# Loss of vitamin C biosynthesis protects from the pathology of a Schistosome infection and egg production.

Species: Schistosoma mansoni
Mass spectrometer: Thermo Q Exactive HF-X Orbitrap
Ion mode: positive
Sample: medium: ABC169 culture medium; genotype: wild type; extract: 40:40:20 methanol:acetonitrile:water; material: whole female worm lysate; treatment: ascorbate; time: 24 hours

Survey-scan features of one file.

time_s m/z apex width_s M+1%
219 462.145 5.2e5 22 -
219 402.179 1.5e5 32 -
220 284.243 3.1e5 11 -
220 114.055 1.4e5 11 -
222 298.309 2.4e6 21 -
222 256.299 1.7e6 13 -
222 304.308 9.2e5 7 -
222 139.050 1.6e5 17 -
222 402.412 1.5e5 10 -
222 112.087 1.4e5 17 -
223 102.091 2.6e6 6 -
223 127.123 2.5e6 5 -
223 104.107 1.2e6 5 -
223 246.186 7.4e5 7 -
223 318.278 6.7e5 6 -
223 84.081 6.3e5 6 -
223 81.045 2.6e5 15 -
223 245.190 2.6e5 11 -
224 319.258 2.3e6 6 15
224 79.990 9.4e5 5 -
224 105.042 7.9e5 5 -
224 187.126 1.6e5 15 -
225 202.126 2.9e5 15 -
226 118.109 1.5e6 5 -
226 203.177 3.1e5 10 -
226 202.235 1.9e5 8 -
226 80.049 1.2e5 22 -
228 430.242 1.9e5 17 -
228 313.143 1.2e5 7 -
230 284.420 2.7e5 10 -
230 204.186 2.6e5 7 -
230 70.065 1.6e5 9 -
230 583.323 1.6e5 10 -
231 101.071 3.8e5 9 -
231 732.552 1.3e5 15 -
231 787.603 9.5e4 9 -
232 118.111 2.5e6 6 -
232 118.122 1.5e6 5 -
232 83.061 3.1e5 11 -
233 235.201 1.0e6 20 -
233 114.066 7.0e5 9 -
233 239.175 3.2e5 6 -
233 116.107 2.3e5 10 -
233 687.332 1.6e5 9 -
233 111.055 1.1e5 5 -
234 114.091 6.1e5 40 -
234 100.112 1.5e5 9 -
234 159.112 1.0e5 16 -
237 229.154 3.8e5 11 -
237 651.795 2.9e5 10 -
237 377.144 2.9e5 23 -
237 203.139 2.8e5 14 -
237 136.021 2.6e5 21 -
237 446.119 2.0e5 33 -
237 179.126 1.3e5 14 -
237 236.163 1.3e5 14 -
237 181.094 1.2e5 11 -
238 186.185 7.0e5 7 -
238 760.583 6.0e5 20 -
238 95.060 5.3e5 7 -
238 105.042 4.0e5 14 -
238 172.094 3.1e5 8 -
238 146.081 1.8e5 11 -
238 199.180 1.6e5 34 -
238 352.243 1.5e5 14 -
238 837.617 1.4e5 14 -
238 117.102 1.4e5 10 -
238 865.442 1.2e5 8 -
239 124.087 1.5e6 5 -
239 207.120 5.1e5 14 -
239 401.409 5.0e5 7 -
239 296.294 5.0e5 28 -
239 807.570 2.5e5 25 -
239 122.081 1.5e5 11 -
239 638.307 1.4e5 14 -
240 118.093 1.9e6 9 -
240 118.079 1.1e6 9 -
240 348.325 4.8e5 14 -
240 124.039 2.5e5 23 -
240 780.551 1.9e5 8 -
240 200.164 1.5e5 13 -
240 284.338 1.4e5 8 -
240 89.510 1.3e5 9 -
240 242.284 1.2e5 7 -
241 118.094 1.4e6 22 -
241 70.065 1.2e5 13 -
242 118.063 2.3e6 6 -
242 563.259 1.7e5 11 -
243 119.083 1.3e6 6 -
245 138.091 6.7e5 9 -
245 524.370 5.1e5 8 -
245 119.113 2.6e5 32 -
245 663.451 2.0e5 20 -
246 118.077 1.4e6 6 -
246 118.078 1.3e6 14 -
246 118.102 4.9e5 6 -
247 76.039 1.5e5 34 -
248 231.144 7.1e5 17 -
248 225.400 5.6e5 15 -
248 84.044 3.3e5 16 -
248 111.091 1.8e5 15 -
248 82.052 1.3e5 17 -
248 100.076 1.2e5 14 -
248 214.090 1.2e5 6 -
249 136.061 2.0e6 23 -
249 228.268 1.1e6 23 -
249 90.091 3.5e5 20 -
250 104.107 7.5e5 5 -
251 104.992 3.3e5 29 -
251 115.069 2.0e5 15 -
253 229.271 2.1e5 17 -
254 225.399 4.7e5 9 -
254 429.087 2.8e5 25 -
254 333.333 2.6e5 9 -
254 117.102 1.8e5 9 -
254 464.143 1.7e5 12 -
254 286.337 1.7e5 7 -
254 139.050 1.3e5 11 -
255 118.076 1.3e6 14 -
255 118.095 1.2e6 8 -
255 120.081 3.6e5 18 -
255 77.808 1.3e5 6 -
256 300.325 1.8e6 7 -
256 118.079 1.6e6 15 -
256 118.081 1.2e6 8 -
256 341.351 7.3e5 8 -
256 118.425 6.1e5 30 -
256 313.320 4.2e5 7 -
256 233.149 2.9e5 14 -
256 144.927 2.4e5 29 -
256 268.263 2.3e5 9 -
256 274.124 1.9e5 24 -
261 118.109 2.4e6 6 8
264 689.403 2.0e5 14 -
265 369.383 1.4e6 16 20
265 341.352 8.4e5 16 -
265 81.045 2.0e5 18 -
266 332.331 7.2e5 27 -
266 810.599 6.0e5 21 -
266 115.086 3.9e5 21 -
266 203.139 3.4e5 11 -
266 230.139 2.4e5 21 -
268 95.060 5.8e5 22 -
268 296.294 3.6e5 8 -
268 84.064 3.0e5 6 -
268 214.091 1.9e5 20 -
268 77.876 1.7e5 6 -
269 118.094 2.5e6 7 -
269 118.077 2.0e6 23 -
269 119.083 1.8e6 14 -
269 300.471 2.7e5 23 -
269 229.271 1.7e5 17 -
270 118.076 2.0e6 18 -
270 118.076 1.3e6 9 -
270 118.038 6.1e5 15 -
270 202.180 3.8e5 14 -
270 159.027 3.1e5 18 -
270 156.040 2.6e5 8 -
270 314.304 2.6e5 21 -
270 268.263 1.7e5 10 -
270 272.294 1.6e5 13 -
271 118.097 1.5e6 7 -
271 120.093 7.1e5 18 -
271 77.843 2.0e5 8 -
271 111.091 1.9e5 13 -
271 761.585 1.7e5 16 -
271 97.039 1.4e5 10 -
272 114.091 5.7e5 29 -
272 132.987 3.7e5 15 -
272 119.152 2.3e5 15 -
273 300.325 2.5e6 16 17
273 240.231 9.4e5 24 -
273 782.568 9.3e5 26 -
273 320.294 8.3e5 31 -
273 127.123 7.0e5 10 -
273 104.107 6.2e5 13 -
273 117.735 2.9e5 10 -
273 298.309 1.5e5 5 -
274 177.142 4.3e5 30 -
274 128.070 3.6e5 21 -
274 78.956 2.2e5 29 -
276 259.151 1.8e5 11 -
276 200.237 1.7e5 10 -
277 137.045 2.6e6 22 -
277 170.128 6.9e5 25 -
277 371.100 4.9e5 27 -
277 128.953 4.3e5 19 -
277 159.113 1.7e5 13 -
277 397.414 1.6e5 8 -
278 112.087 3.5e5 31 -
278 208.990 2.6e5 18 -
278 223.063 2.1e5 36 -
279 70.065 2.3e5 10 -
279 113.107 2.3e5 23 -
280 809.585 2.5e5 22 -
281 119.083 2.2e6 10 -
281 219.133 8.7e5 10 -
281 228.232 5.0e5 13 -
282 90.055 6.7e5 41 -
282 90.091 3.4e5 14 -
282 625.366 2.6e5 14 -
284 117.734 4.5e5 21 -
285 160.901 1.9e5 19 -
285 96.078 1.8e5 9 -
286 117.749 9.9e5 30 -
286 118.425 9.4e5 18 -
286 241.154 7.9e5 8 -
286 287.207 4.2e5 29 -
286 171.112 3.9e5 14 -
286 140.038 3.4e5 11 -
286 167.048 3.3e5 10 -
286 305.123 3.1e5 14 -
286 156.078 1.8e5 17 -
287 181.028 1.6e6 7 -
287 104.992 5.7e5 21 -
287 269.160 4.6e5 10 -
287 260.160 3.9e5 7 -
287 105.042 2.9e5 25 -
287 77.844 2.0e5 6 -
288 189.123 4.3e5 13 -
288 206.077 2.7e5 18 -
288 115.086 2.4e5 11 -
289 103.054 1.5e6 7 -
289 204.995 7.8e5 19 -
290 114.091 6.3e5 21 -
290 257.080 2.2e5 11 -
292 79.990 5.0e5 9 -
292 402.178 2.7e5 7 -
295 118.064 2.2e6 6 -
297 91.054 6.4e5 17 -
298 304.299 1.1e6 5 -
298 107.049 9.6e5 7 -
298 225.400 9.0e5 15 -
298 144.080 7.6e5 7 -
298 166.126 5.5e5 7 -
298 120.056 4.5e5 8 -
298 120.105 4.5e5 7 -
298 166.046 4.2e5 13 -
298 77.811 3.4e5 14 -
298 131.049 2.9e5 11 -
300 284.330 8.5e5 9 -
300 117.734 5.9e5 8 -
300 206.991 4.3e5 33 -
300 353.115 3.9e5 11 -
300 783.568 3.7e5 5 -
301 166.089 8.7e5 6 -
301 107.966 3.7e5 13 -
308 114.091 8.0e5 23 -
309 220.117 8.2e5 8 -
309 305.123 4.6e5 9 -
310 268.103 5.1e5 10 -
310 333.132 4.9e5 7 -
313 195.599 1.4e6 5 -
313 317.154 3.7e5 6 -
314 216.054 5.6e5 9 -
316 165.050 2.5e6 17 -
316 491.303 2.3e6 7 -
316 132.130 9.5e5 20 -
316 374.225 8.9e5 5 -
316 132.073 8.3e5 15 -
316 77.844 4.7e5 24 -
317 176.139 2.4e6 17 -
317 123.055 1.1e6 15 -
317 136.062 9.7e5 8 -
317 131.118 7.4e5 10 -
317 300.469 6.1e5 24 -
318 300.471 7.9e5 14 -
319 235.232 2.0e6 9 -
319 235.097 1.7e6 15 -
319 117.734 1.6e6 16 -
319 118.440 1.6e6 12 -
319 236.162 1.1e6 16 -
321 235.178 9.8e5 15 -
321 77.867 6.4e5 17 -
321 77.822 6.0e5 24 -
322 77.878 3.8e5 27 -
323 225.399 1.6e6 17 -
325 235.099 1.4e6 15 -
325 237.169 7.8e5 24 -
325 206.991 6.0e5 15 -
325 77.810 3.4e5 7 -
326 102.055 8.6e5 20 -
327 462.146 9.7e5 6 -
327 258.928 3.4e5 5 -
327 86.060 2.9e5 22 -
328 104.053 7.5e5 11 -
329 104.070 1.4e6 12 -
330 133.031 2.1e6 24 -
330 379.057 6.4e5 6 -
330 87.026 2.8e5 10 -
331 299.043 7.7e5 7 -
333 225.399 9.2e5 8 -
333 541.114 8.1e5 7 -
333 309.126 6.7e5 7 -
333 283.069 6.3e5 12 -
333 521.166 5.0e5 9 -
333 216.995 4.8e5 14 -
333 782.567 3.8e5 12 -
333 302.100 3.7e5 7 -
333 213.098 3.4e5 8 -
333 98.984 2.4e5 6 -
334 353.115 2.0e6 10 -
334 539.116 1.3e6 5 -
334 136.061 8.9e5 14 -
334 499.172 8.9e5 8 -
334 138.055 8.8e5 14 -
334 302.113 8.8e5 5 -
334 204.994 6.6e5 15 -
334 371.100 5.9e5 11 -
334 370.199 5.8e5 9 -
334 543.112 5.1e5 7 -
334 140.002 4.0e5 8 -
334 222.054 3.4e5 10 -
334 199.001 2.7e5 14 -
334 208.990 2.3e5 9 -
334 94.045 1.6e5 14 -
335 356.184 2.6e6 8 17
335 239.086 1.5e6 5 -
335 388.156 1.0e6 8 -
335 240.083 7.1e5 15 -
335 263.083 6.8e5 10 -
335 362.085 5.3e5 8 -
335 318.078 5.2e5 10 -
335 617.154 4.8e5 7 -
335 80.049 4.6e5 11 -
335 239.243 3.8e5 15 -
335 166.052 3.6e5 12 -
335 533.123 3.4e5 7 -
335 77.878 1.9e5 6 -
337 118.062 2.1e6 6 -
337 118.095 1.3e6 10 -
339 446.119 1.9e5 11 -
340 242.105 2.7e6 9 -
340 239.121 2.5e6 7 -
340 239.092 2.2e6 9 -
340 515.159 1.8e6 16 -
340 298.153 1.6e6 9 -
340 975.382 1.3e6 16 43
340 262.091 1.2e6 9 -
340 388.156 9.3e5 5 -
340 171.149 8.8e5 11 -
340 72.081 8.8e5 14 -
340 238.135 8.7e5 15 -
340 953.402 8.6e5 7 23
340 462.145 7.7e5 5 -
340 539.116 6.9e5 5 -
340 151.061 6.6e5 6 -
340 242.113 5.7e5 10 -
340 152.037 5.2e5 11 -
340 753.256 5.1e5 6 -
340 268.103 5.0e5 11 -
340 119.299 3.0e5 10 -
340 177.087 2.7e5 9 -
340 143.118 1.5e5 8 -
342 239.117 2.6e6 8 -
342 240.103 2.4e6 10 -
342 131.118 1.8e6 9 -
342 360.179 3.1e5 9 -
342 73.084 2.8e5 6 -
342 99.092 2.2e5 11 -
343 157.133 1.8e5 6 -
343 81.976 1.8e5 8 -
344 237.090 6.4e5 14 -
344 247.129 6.4e5 5 -
344 84.081 6.2e5 8 -
344 221.095 6.1e5 8 -
344 124.087 5.5e5 9 -
344 238.092 5.0e5 12 -
344 301.247 4.8e5 9 -
344 516.162 4.1e5 15 -
344 102.091 4.0e5 5 -
344 240.126 3.7e5 9 -
344 125.071 3.4e5 10 -
344 503.200 3.4e5 9 -
344 213.122 3.3e5 7 -
344 79.990 3.0e5 8 -
344 159.112 3.0e5 7 -
344 451.220 2.6e5 8 -
344 304.299 2.4e5 6 -
344 145.133 1.9e5 9 -
344 192.056 1.6e5 8 -
344 161.092 1.6e5 8 -
345 188.070 2.7e6 10 9
345 127.050 1.4e6 5 -
345 450.192 1.0e6 9 -
345 213.098 9.0e5 5 -
345 279.059 6.3e5 10 -
345 130.050 6.2e5 5 -
345 482.190 6.1e5 10 -
345 244.093 6.0e5 9 -
345 261.144 5.6e5 6 -
345 139.050 5.0e5 6 -
345 227.113 4.6e5 9 -
345 113.107 3.9e5 11 -
345 244.129 3.7e5 7 -
345 443.194 3.6e5 10 -
345 230.140 3.0e5 5 -
345 517.156 2.5e5 11 -
345 977.381 2.3e5 15 -
345 284.330 2.1e5 6 -
